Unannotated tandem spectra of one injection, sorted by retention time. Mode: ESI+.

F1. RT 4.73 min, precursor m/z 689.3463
69.0470:12 223.0526:32 272.2067:12 279.1168:18 336.1837:15 397.0580:14 398.0644:11 453.1196:39 454.1199:43 509.1834:55 510.1886:100 566.2482:25 622.3070:12 689.3469:73

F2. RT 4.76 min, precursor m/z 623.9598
223.0532:36 224.0517:15 272.2109:25 273.2176:20 280.1138:30 281.1270:14 336.1749:24 435.1659:23 455.1256:33 510.1892:45 511.1981:100 512.1915:15 566.2540:31 567.2541:68

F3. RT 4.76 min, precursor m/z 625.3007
223.0506:7 243.1726:6 271.2068:6 272.2089:6 431.1050:6 453.1092:10 509.1821:39 512.1824:10 512.2002:10 513.1920:19 513.2178:8 565.2493:100 568.2501:9 569.2557:28

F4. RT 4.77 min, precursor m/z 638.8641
215.1429:1 223.0515:5 271.2052:3 279.1150:5 335.1775:5 397.0612:1 453.1221:8 509.1851:29 510.1876:1 565.2469:20 566.2498:1 621.3100:100 622.3142:8

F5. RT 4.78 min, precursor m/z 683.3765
223.0531:2 279.1130:2 336.1814:3 454.1286:3 455.1259:3 509.1867:3 510.1898:10 511.1907:16 566.2461:5 567.2546:16 621.3086:3 622.3113:19 623.3138:100 683.3773:3

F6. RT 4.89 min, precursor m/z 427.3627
69.0815:3 165.0914:31 191.1030:10 195.0376:6 217.0185:8 232.9875:10 289.2162:7 345.2805:4 385.3402:17 399.3647:6 409.3477:8 410.3307:6 410.3529:8 427.3579:100

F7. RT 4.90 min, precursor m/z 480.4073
125.0588:22 137.0620:12 165.0883:4 235.1731:10 375.3255:10 403.3641:13 417.3771:13 427.3650:21 445.3666:100 445.3993:4 463.3777:43 480.4067:73

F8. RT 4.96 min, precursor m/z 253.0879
59.0645:44 88.9385:4 114.9527:3 116.9685:77 134.9794:5 152.9896:5 195.0366:100 253.0887:9

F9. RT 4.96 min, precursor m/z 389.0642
114.9546:1 116.9688:36 134.9791:5 152.9884:2 195.0365:100 268.9509:1 329.0084:2 371.0546:15 389.0667:5

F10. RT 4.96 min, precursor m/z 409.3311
151.0782:19 165.0923:9 177.0905:13 179.1019:9 191.1021:15 195.0358:22 233.1562:7 237.1520:7 247.1661:11 265.1765:16 279.1934:10 373.3038:17 391.3129:9 409.3349:100

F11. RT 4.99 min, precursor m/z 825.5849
184.0728:20 185.0818:2 607.3245:3 740.5262:6 807.5521:5 807.5787:38 807.6122:9 822.8873:3 825.5862:100

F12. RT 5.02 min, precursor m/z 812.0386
184.0759:4 339.8854:2 353.0411:2 355.8681:1 441.9799:21 460.0027:2 515.9053:9 531.9000:2 533.9140:1 575.9512:5 618.0043:100 628.5650:1 812.0341:26

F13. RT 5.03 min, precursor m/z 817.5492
163.1118:7 179.1060:9 195.0355:3 219.1748:25 364.1892:5 470.2269:14 526.2896:12 582.3525:6 632.3353:13 638.4475:3 688.3958:49 744.4590:24 800.5208:23 817.5493:100

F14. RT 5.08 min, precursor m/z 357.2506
77.0427:5 93.0708:2 162.9466:31 184.0752:13 222.0257:6 236.2348:16 264.2683:6 348.2454:77 357.2507:100

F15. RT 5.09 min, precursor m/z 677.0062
86.0979:2 125.0002:4 184.0733:100 185.0764:18 658.5315:2 658.5526:1 674.4109:2

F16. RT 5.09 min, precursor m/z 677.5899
86.0984:1 125.0002:3 184.0735:100 185.0765:34 186.0776:15 659.5362:4 675.4020:3

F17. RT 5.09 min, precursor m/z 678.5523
125.0012:1 184.0730:31 185.0763:14 186.0774:12 187.0815:2 660.5500:1 676.3816:1 676.4454:1 678.5527:100

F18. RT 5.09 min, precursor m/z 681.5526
184.0752:3 271.2138:4 468.4693:3 468.4896:2 474.4723:2 498.4826:19 509.1879:12 565.2469:8 583.2643:3 603.0244:2 621.3109:37 622.4772:35 639.3154:6 681.5516:100

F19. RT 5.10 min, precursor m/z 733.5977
184.0732:32 675.5427:100 733.5978:12

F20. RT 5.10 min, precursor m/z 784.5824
124.9998:1 184.0737:21 638.4546:8 687.5187:1 687.5465:1 699.5753:2 725.5065:2 732.4934:3 766.5789:16 784.5773:100

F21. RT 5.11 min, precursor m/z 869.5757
184.0734:27 657.5284:1 675.5428:100 869.5715:17

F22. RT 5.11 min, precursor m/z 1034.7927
514.4574:6 638.4539:19 675.5486:2 697.5239:100 840.5759:1 1031.5507:1 1034.7949:62

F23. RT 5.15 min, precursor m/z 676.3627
86.0978:2 124.9999:4 184.0738:100 185.0772:11 616.1780:14 657.5269:2 658.5297:3 674.3767:2

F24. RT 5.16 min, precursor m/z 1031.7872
429.3676:4 638.4754:2 639.4667:2 694.5197:9 697.5229:4 698.5276:2 727.5352:2 742.4842:3 837.5657:3 870.5267:3 971.4645:2 1010.8763:2 1028.5021:2 1031.7882:100

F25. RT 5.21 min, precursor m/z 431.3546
57.0761:1 116.9690:25 134.9784:3 151.0788:2 152.9920:2 167.0706:5 177.0240:3 191.1108:2 193.0871:2 195.0355:69 217.1236:2 237.0827:100 370.2779:1 431.3541:22

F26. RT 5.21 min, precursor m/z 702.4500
86.0980:1 125.0006:3 184.0741:100 185.0768:18 684.5541:3 700.3445:3

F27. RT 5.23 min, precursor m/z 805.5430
104.1073:3 184.0761:5 198.0972:1 540.4748:7 664.4636:25 702.4449:1 702.5121:5 707.5705:1 721.5579:2 723.5433:87 787.6021:1 802.9301:2 805.5457:100

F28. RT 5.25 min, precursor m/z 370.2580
86.0958:7 118.9180:1 118.9245:3 136.9345:4 162.9490:52 184.0730:1 222.0183:7 262.2521:41 361.2547:40 361.2849:2 363.1320:2 370.2579:100

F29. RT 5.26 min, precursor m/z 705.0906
86.0979:4 127.0034:17 184.0739:100 185.0760:46 186.0790:29 187.0803:6 701.5574:28 702.5692:12

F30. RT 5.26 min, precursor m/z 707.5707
86.0993:2 184.0736:2 494.4752:1 494.4956:5 500.4886:1 524.5002:21 648.4905:23 705.3320:1 707.5675:100

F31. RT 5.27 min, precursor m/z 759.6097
184.0732:41 683.5492:2 701.5607:100 759.6128:7

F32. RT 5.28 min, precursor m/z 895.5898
184.0734:24 701.5594:100 895.5878:15

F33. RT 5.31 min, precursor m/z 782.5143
184.0739:18 219.1761:10 260.1649:8 303.1717:4 346.1773:12 541.4789:2 564.3448:10 564.3647:2 599.4866:1 665.4732:4 723.4831:3 724.5400:8 780.0182:2 782.5141:100

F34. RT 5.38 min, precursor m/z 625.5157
116.9682:4 135.1204:1 149.1302:1 165.0971:2 195.0363:37 195.0754:5 203.1900:2 264.2650:1 339.2897:8 339.3127:2 431.3419:3 616.3792:5 623.4966:2 625.5190:100

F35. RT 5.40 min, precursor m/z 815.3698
116.9673:9 195.0353:100 232.9836:3 324.9053:4 427.0132:40 603.0352:71 609.2799:5 619.4684:4 621.0359:41 621.0625:10 621.3397:10 785.0020:3 797.0588:43 815.3682:79

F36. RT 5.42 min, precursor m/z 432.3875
116.9702:18 151.0753:19 165.0910:97 165.1099:15 166.0642:40 166.0949:43 167.0687:49 168.0735:15 195.0354:75 196.0402:28 222.1457:14 237.0843:32 238.0867:100 348.2592:18

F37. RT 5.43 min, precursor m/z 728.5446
86.0973:2 124.9985:2 184.0735:100 185.0756:13 668.4404:2 669.4501:8 710.5688:5 726.2421:1

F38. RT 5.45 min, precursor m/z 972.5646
184.0722:9 184.0880:2 778.4669:4 778.5421:100 778.5854:5 780.5692:1 972.5608:41

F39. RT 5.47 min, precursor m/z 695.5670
482.4814:3 482.5060:2 488.4782:1 506.5026:1 512.4774:1 512.5048:8 580.5375:24 636.4943:35 695.5643:100

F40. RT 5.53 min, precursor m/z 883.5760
184.0738:26 502.3321:3 689.5175:2 689.5623:100 780.3980:2 786.5245:13 823.4551:3 823.5048:5 823.5437:4 825.5817:2 827.5546:4 853.4963:3 880.7841:2 883.5862:28

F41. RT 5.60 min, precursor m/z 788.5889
184.0740:24 220.1795:1 594.4903:3 605.4664:1 605.4941:1 729.4497:1 730.5368:100 788.5870:24

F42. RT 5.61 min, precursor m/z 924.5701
184.0737:12 730.5380:100 924.5648:27

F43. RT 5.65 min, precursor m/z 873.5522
184.0737:13 269.2273:3 327.2924:17 381.3029:4 503.3300:5 569.3043:3 574.4901:3 611.6307:6 613.5212:100 756.5479:16 776.0323:3 776.5345:22 813.5358:9 873.5557:67

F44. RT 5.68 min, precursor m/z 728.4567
86.1043:3 125.0003:2 163.1102:4 184.0734:100 184.0979:2 185.0735:6 219.1754:72 300.1321:8 672.4020:10 728.4512:17

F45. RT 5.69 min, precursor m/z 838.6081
184.0750:15 476.3157:1 578.5222:6 778.5340:3 779.6616:1 780.5540:100 838.6018:14

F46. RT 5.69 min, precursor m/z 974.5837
184.0734:10 780.5556:100 974.5823:23

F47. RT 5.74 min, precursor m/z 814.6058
146.9830:1 184.0732:21 609.4875:2 631.4691:16 754.1398:2 754.1884:2 755.4631:15 756.5540:100

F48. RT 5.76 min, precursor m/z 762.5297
104.1052:2 125.0052:3 184.0716:24 524.3256:12 621.4879:100 621.5433:5 703.5665:12 704.5779:58 762.5335:95

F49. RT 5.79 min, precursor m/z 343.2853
71.0771:2 82.0688:7 83.0937:1 86.0983:6 95.0883:4 96.0829:1 125.0008:18 184.0733:87 236.2398:7 256.2551:7 256.2693:3 264.2687:100 264.2954:5 343.2871:47

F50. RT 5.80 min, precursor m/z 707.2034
86.0989:2 125.0006:14 184.0735:100 185.0768:24 186.0801:24 187.0790:5 264.2709:1

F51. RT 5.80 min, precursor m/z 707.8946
86.0987:3 125.0023:3 184.0733:100 185.0768:58 186.0779:66 187.0799:19 188.0820:6 689.5791:4 705.3394:3 705.3684:4 705.3859:3

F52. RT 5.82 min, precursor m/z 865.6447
86.0982:5 184.0735:29 185.0778:4 264.2686:3 265.2716:3 266.2734:2 521.5102:9 522.5157:7 523.5251:5 794.5742:8 806.5688:9 807.5740:100 847.6189:17 865.6412:94

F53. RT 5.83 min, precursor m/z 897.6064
184.0733:26 685.5740:2 703.5754:100 780.5470:1 897.6052:14

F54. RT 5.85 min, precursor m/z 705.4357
86.0977:3 125.0008:4 184.0734:100 185.0766:32 186.0777:11 686.5605:2 687.5726:3 702.3499:2 703.3535:4

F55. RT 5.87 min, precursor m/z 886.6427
104.1072:2 184.0721:13 283.0174:1 599.5186:1 621.4589:1 621.4909:7 627.5281:4 703.5602:4 745.4560:2 769.5469:4 804.5508:32 826.5035:4 851.5497:1 886.6322:100

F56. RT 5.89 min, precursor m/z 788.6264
125.0035:1 184.0735:27 502.3314:1 577.5321:1 605.5159:1 647.4988:28 706.5424:1 729.5038:1 730.5466:1 770.6085:3 788.6238:100

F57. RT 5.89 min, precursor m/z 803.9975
86.0951:4 125.0009:2 184.0728:57 185.0742:4 620.4977:5 647.4936:14 744.4592:11 744.5566:6 745.5519:100 745.5831:25 782.5588:17 783.5670:8 783.5953:4

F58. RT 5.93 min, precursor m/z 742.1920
125.0008:9 184.0723:100 185.0764:14 396.2253:6 469.3033:9 528.5091:7 723.0885:3

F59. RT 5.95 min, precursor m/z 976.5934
184.0731:12 341.3116:1 627.5368:4 780.1061:1 781.5803:1 782.5712:100 976.5972:24

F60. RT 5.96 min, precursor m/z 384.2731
86.0997:2 118.9201:6 136.9323:3 147.1155:3 162.9461:26 180.9559:2 184.0744:3 222.0229:7 262.2465:7 262.2556:11 264.2709:4 375.2688:25 375.2907:4 384.2726:100

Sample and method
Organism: Homo sapiens
Method: QTOF positive mode
Material: plasma
Data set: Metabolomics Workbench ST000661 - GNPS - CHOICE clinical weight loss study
